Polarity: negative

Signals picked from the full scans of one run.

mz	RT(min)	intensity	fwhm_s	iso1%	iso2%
901.265	3.57	4.9e1	8	-	-
161.894	3.57	3.7e1	17	-	-
146.899	3.57	2.8e1	11	-	-
156.894	3.61	5.2e1	16	-	-
164.896	3.61	3.4e1	18	-	-
158.894	3.62	3.8e1	19	-	-
865.106	3.71	1.5e2	6	-	-
747.134	3.71	4.5e1	5	-	-
739.213	3.72	7.7e4	5	37	5
1479.438	3.72	2.9e4	3	82	-
739.873	3.72	2.8e3	4	-	-
882.110	3.72	5.7e2	5	-	-
887.125	3.72	4.4e2	7	46	23
775.196	3.72	4.2e2	4	-	-
1535.371	3.72	2.6e2	4	81	-
857.158	3.72	2.5e2	4	52	-
802.216	3.72	2.1e2	4	42	-
777.196	3.72	1.8e2	4	-	-
867.102	3.72	1.7e2	4	44	56
864.102	3.72	1.2e2	5	-	-
1534.360	3.72	1.1e2	4	-	-
845.134	3.72	9.5e1	8	-	-
765.670	3.72	8.5e1	5	92	-
1187.280	3.72	4.4e1	4	-	-
841.146	3.74	1.0e3	5	37	49
885.110	3.74	7.9e2	5	-	-
883.108	3.74	6.2e2	5	74	-
879.111	3.74	3.9e2	7	41	75
839.149	3.74	3.2e2	6	39	-
838.146	3.74	2.8e2	6	-	-
834.138	3.74	1.7e2	6	-	-
792.130	3.74	1.1e2	3	-	-
797.140	3.74	1.1e2	5	-	-
861.109	3.74	9.6e1	4	-	-
796.148	3.74	7.8e1	8	-	-
836.151	3.74	5.4e1	6	-	-
989.054	3.74	5.2e1	7	-	-
965.078	3.74	5.0e1	6	-	-
901.116	3.74	5.0e1	7	-	-
1162.285	3.76	4.0e2	6	-	-
422.059	3.78	1.1e3	5	-	-
769.225	3.79	1.5e2	3	-	-
386.121	3.81	8.9e2	3	-	-
533.043	3.81	5.4e2	5	-	-
531.017	3.81	4.2e2	5	-	-
525.006	3.81	1.7e2	3	-	-
389.128	3.81	4.4e1	5	-	-
385.114	3.83	1.1e3	5	-	-
551.179	3.83	4.0e2	4	-	-
581.187	3.83	5.6e1	4	-	-
679.063	3.83	2.6e1	5	-	-
593.152	3.86	9.4e2	5	35	11
231.068	3.86	6.0e2	4	-	-
164.896	3.86	4.5e1	28	-	-
158.894	3.86	3.6e1	28	-	-
506.123	3.91	3.7e2	3	-	-
551.179	3.93	6.8e2	4	31	8
389.126	3.93	5.5e2	5	-	-
385.114	3.95	3.9e2	4	-	-
756.035	3.95	5.7e1	8	-	-
609.149	3.96	1.5e4	3	-	-
610.160	3.96	3.7e3	3	33	-
711.076	3.96	8.9e2	4	32	-
681.247	3.96	3.5e2	3	-	-
737.038	3.96	2.6e2	5	-	-
709.071	3.96	2.3e2	4	38	-
735.036	3.96	2.1e2	6	44	-
714.080	3.96	1.5e2	3	-	-
750.068	3.96	1.5e2	3	-	-
519.189	3.96	1.4e2	3	-	-
757.036	3.96	1.0e2	8	-	-
739.035	3.96	9.7e1	6	-	-
814.997	3.96	7.6e1	3	-	-
624.128	3.96	4.9e1	11	-	-
737.173	3.96	4.4e1	4	-	-
768.020	3.96	2.6e1	6	-	-
667.192	3.98	2.8e2	6	-	-
758.027	3.98	2.9e1	10	-	-
701.044	3.98	2.8e1	7	-	-
389.125	4.00	4.7e2	4	-	-
449.112	4.00	4.1e1	5	-	-
193.052	4.00	3.9e1	6	-	-
841.121	4.01	3.9e1	6	-	-
925.338	4.01	3.0e1	7	-	-
879.333	4.03	4.1e1	6	-	-
579.138	4.06	9.2e2	3	-	-
753.032	4.06	3.6e1	6	-	-
246.935	4.06	2.6e1	8	-	-
625.143	4.08	6.7e2	4	-	-
755.207	4.08	1.7e2	6	-	-
751.030	4.08	4.0e1	4	-	-
709.203	4.10	1.6e2	3	-	-
352.107	4.13	2.2e2	3	-	-
667.190	4.15	5.4e1	5	-	-
551.178	4.17	1.7e2	6	-	-
146.900	4.17	3.5e1	17	-	-
162.894	4.18	8.8e1	30	-	-
143.899	4.18	2.6e1	20	-	-
161.895	4.20	3.6e1	40	-	-
492.107	4.22	3.7e1	7	-	-
